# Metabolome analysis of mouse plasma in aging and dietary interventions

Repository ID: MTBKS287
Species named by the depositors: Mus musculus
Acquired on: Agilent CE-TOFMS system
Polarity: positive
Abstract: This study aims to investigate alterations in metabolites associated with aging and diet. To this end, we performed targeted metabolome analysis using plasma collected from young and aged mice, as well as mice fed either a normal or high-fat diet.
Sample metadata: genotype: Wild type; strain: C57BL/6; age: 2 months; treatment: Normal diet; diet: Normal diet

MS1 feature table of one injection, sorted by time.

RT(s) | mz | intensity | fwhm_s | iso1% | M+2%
2046 | 66.681 | 4.4e3 | 6 | - | -
2047 | 457.353 | 2.9e3 | 19 | - | -
2048 | 135.002 | 6.4e3 | 23 | - | -
2048 | 369.296 | 4.2e3 | 5 | - | -
2048 | 165.063 | 3.6e3 | 12 | - | -
2050 | 116.986 | 5.4e3 | 53 | - | -
2050 | 117.010 | 3.0e3 | 22 | - | -
2052 | 267.229 | 2.6e3 | 11 | - | -
2053 | 66.992 | 3.0e3 | 7 | - | -
2054 | 83.149 | 2.9e3 | 15 | - | -
2056 | 66.019 | 8.7e3 | 6 | - | -
2056 | 64.980 | 2.7e3 | 6 | - | -
2057 | 67.162 | 3.3e3 | 4 | - | -
2057 | 182.033 | 3.1e3 | 47 | - | -
2058 | 134.997 | 4.6e3 | 11 | - | -
2058 | 74.136 | 2.5e3 | 3 | - | -
2058 | 66.277 | 7.6e3 | 15 | - | -
2060 | 107.072 | 4.2e3 | 67 | - | -
2060 | 125.039 | 3.1e3 | 676 | - | -
2060 | 151.089 | 4.1e3 | 29 | - | -
2062 | 67.026 | 3.4e3 | 17 | - | -
2062 | 421.355 | 2.8e3 | 1309 | - | -
2063 | 68.018 | 4.0e3 | 22 | - | -
2063 | 67.190 | 3.2e3 | 5 | - | -
2065 | 87.080 | 2.5e3 | 15 | - | -
2066 | 297.239 | 2.6e3 | 17 | - | -
2066 | 135.002 | 7.2e3 | 3 | - | -
2066 | 67.238 | 2.8e3 | 9 | - | -
2066 | 182.038 | 2.5e3 | 11 | - | -
2066 | 67.323 | 2.5e3 | 5 | - | -
2067 | 65.902 | 9.7e3 | 5 | - | -
2067 | 165.063 | 4.0e3 | 7 | - | -
2067 | 107.069 | 3.5e3 | 11 | - | -
2068 | 116.997 | 5.4e3 | 11 | - | -
2068 | 151.095 | 3.5e3 | 7 | - | -
2069 | 66.992 | 3.2e3 | 11 | - | -
2070 | 66.446 | 5.5e3 | 5 | - | -
2070 | 67.356 | 2.5e3 | 6 | - | -
2071 | 66.418 | 5.7e3 | 5 | - | -
2071 | 66.973 | 3.2e3 | 5 | - | -
2072 | 83.149 | 2.8e3 | 24 | - | -
2072 | 425.213 | 6.2e3 | 3 | - | -
2073 | 66.738 | 3.8e3 | 4 | - | -
2075 | 87.082 | 2.6e3 | 9 | - | -
2077 | 66.024 | 8.8e3 | 9 | - | -
2078 | 107.073 | 3.9e3 | 25 | - | -
2078 | 67.365 | 2.6e3 | 10 | - | -
2078 | 66.253 | 8.0e3 | 6 | - | -
2079 | 369.302 | 4.3e3 | 61 | - | -
2079 | 165.063 | 4.2e3 | 8 | - | -
2080 | 66.230 | 8.1e3 | 9 | - | -
2080 | 182.033 | 3.2e3 | 31 | - | -
2083 | 66.437 | 5.6e3 | 10 | - | -
2084 | 297.239 | 2.9e3 | 27 | - | -
2084 | 425.220 | 6.5e3 | 7 | - | -
2085 | 66.418 | 5.9e3 | 5 | - | -
2086 | 68.022 | 4.2e3 | 21 | - | -
2086 | 66.983 | 3.2e3 | 5 | - | -
2087 | 87.079 | 2.7e3 | 18 | - | -
2089 | 457.353 | 3.0e3 | 48 | 33 | -
2090 | 65.940 | 9.3e3 | 7 | - | -
2090 | 66.024 | 8.9e3 | 7 | - | -
2091 | 135.002 | 5.6e3 | 20 | - | -
2091 | 67.257 | 2.8e3 | 5 | - | -
2093 | 66.719 | 3.9e3 | 5 | - | -
2094 | 377.323 | 3.2e3 | 5 | - | -
2095 | 107.069 | 4.0e3 | 5 | - | -
2096 | 134.996 | 4.6e3 | 5 | - | -
2097 | 65.911 | 9.8e3 | 3 | - | -
2097 | 116.986 | 4.3e3 | 6 | - | -
2097 | 68.072 | 2.5e3 | 8 | - | -
2099 | 66.945 | 3.3e3 | 4 | - | -
2100 | 457.346 | 2.7e3 | 13 | - | -
2103 | 66.879 | 3.6e3 | 6 | - | -
2105 | 155.031 | 6.6e3 | 11 | - | -
2106 | 64.980 | 2.9e3 | 8 | - | -
2107 | 66.620 | 4.5e3 | 7 | - | -
2107 | 66.785 | 3.7e3 | 7 | - | -
2108 | 297.245 | 2.6e3 | 7 | - | -
2110 | 66.024 | 8.7e3 | 7 | - | -
2110 | 297.239 | 2.7e3 | 10 | - | -
2110 | 66.959 | 3.2e3 | 7 | - | -
2112 | 97.171 | 5.4e3 | 25 | - | -
2113 | 68.020 | 4.3e3 | 27 | - | -
2114 | 135.002 | 6.8e3 | 31 | - | -
2114 | 425.213 | 6.7e3 | 64 | - | -
2114 | 165.059 | 4.0e3 | 23 | - | -
2114 | 182.033 | 3.2e3 | 56 | - | -
2116 | 68.076 | 2.6e3 | 7 | - | -
2116 | 83.149 | 2.9e3 | 20 | - | -
2117 | 66.362 | 6.1e3 | 5 | - | -
2118 | 369.302 | 4.3e3 | 35 | - | -
2118 | 66.315 | 6.5e3 | 8 | - | -
2120 | 64.020 | 3.4e3 | 3 | - | -
2122 | 65.930 | 9.7e3 | 5 | - | -
2123 | 66.503 | 5.1e3 | 4 | - | -
2123 | 457.353 | 2.8e3 | 34 | - | -
2124 | 84.959 | 2.7e3 | 5 | - | -
2125 | 153.036 | 9.7e3 | 21 | - | -
2126 | 107.069 | 4.3e3 | 5 | - | -
